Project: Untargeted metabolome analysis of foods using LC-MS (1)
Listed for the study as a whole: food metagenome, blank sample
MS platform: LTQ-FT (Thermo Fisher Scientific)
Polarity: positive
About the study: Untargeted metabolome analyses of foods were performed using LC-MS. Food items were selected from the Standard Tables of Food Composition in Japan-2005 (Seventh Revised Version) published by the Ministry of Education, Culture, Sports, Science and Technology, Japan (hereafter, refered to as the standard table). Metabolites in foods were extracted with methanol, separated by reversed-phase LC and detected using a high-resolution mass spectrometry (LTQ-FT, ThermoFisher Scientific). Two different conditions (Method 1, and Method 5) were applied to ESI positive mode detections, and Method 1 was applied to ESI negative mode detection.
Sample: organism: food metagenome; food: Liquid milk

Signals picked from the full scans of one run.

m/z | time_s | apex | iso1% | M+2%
744.451 | 4641 | 3.7e4 | 42 | 11
452.277 | 4641 | 3.6e4 | 26 | 12
357.245 | 4641 | 1.3e4 | - | -
727.423 | 4641 | 6.7e3 | - | -
325.213 | 4641 | 5.3e3 | - | -
460.302 | 4641 | 3.4e3 | - | -
392.228 | 4644 | 2.6e3 | - | -
967.415 | 4649 | 5.6e3 | - | -
1122.353 | 4649 | 5.4e3 | - | -
1120.608 | 4651 | 5.4e3 | - | -
700.425 | 4653 | 4.0e4 | 43 | 10
279.159 | 4653 | 2.7e3 | - | -
1124.104 | 4656 | 5.0e3 | - | -
723.201 | 4656 | 2.7e3 | - | -
402.357 | 4658 | 1.2e4 | - | -
683.399 | 4658 | 7.7e3 | - | -
312.225 | 4658 | 4.8e3 | - | -
1127.633 | 4658 | 4.2e3 | - | -
373.240 | 4661 | 1.7e4 | - | -
385.199 | 4661 | 9.7e3 | 22 | -
351.212 | 4661 | 4.6e3 | - | -
207.159 | 4661 | 3.2e3 | - | -
402.192 | 4664 | 2.7e3 | - | -
656.400 | 4667 | 3.2e4 | 42 | -
372.273 | 4667 | 1.2e4 | - | -
843.094 | 4667 | 8.1e3 | - | -
639.371 | 4667 | 6.4e3 | - | -
371.223 | 4667 | 3.2e3 | - | -
613.687 | 4670 | 2.7e3 | - | -
355.229 | 4673 | 1.1e4 | - | -
747.086 | 4673 | 6.0e3 | - | -
404.282 | 4673 | 4.2e3 | - | -
504.315 | 4673 | 3.0e3 | - | -
472.324 | 4673 | 2.6e3 | - | -
468.308 | 4676 | 3.8e4 | 24 | -
610.556 | 4676 | 3.7e3 | - | -
383.260 | 4676 | 3.6e3 | - | -
285.206 | 4676 | 2.8e3 | - | -
512.335 | 4678 | 3.9e3 | - | -
405.229 | 4678 | 2.7e3 | - | -
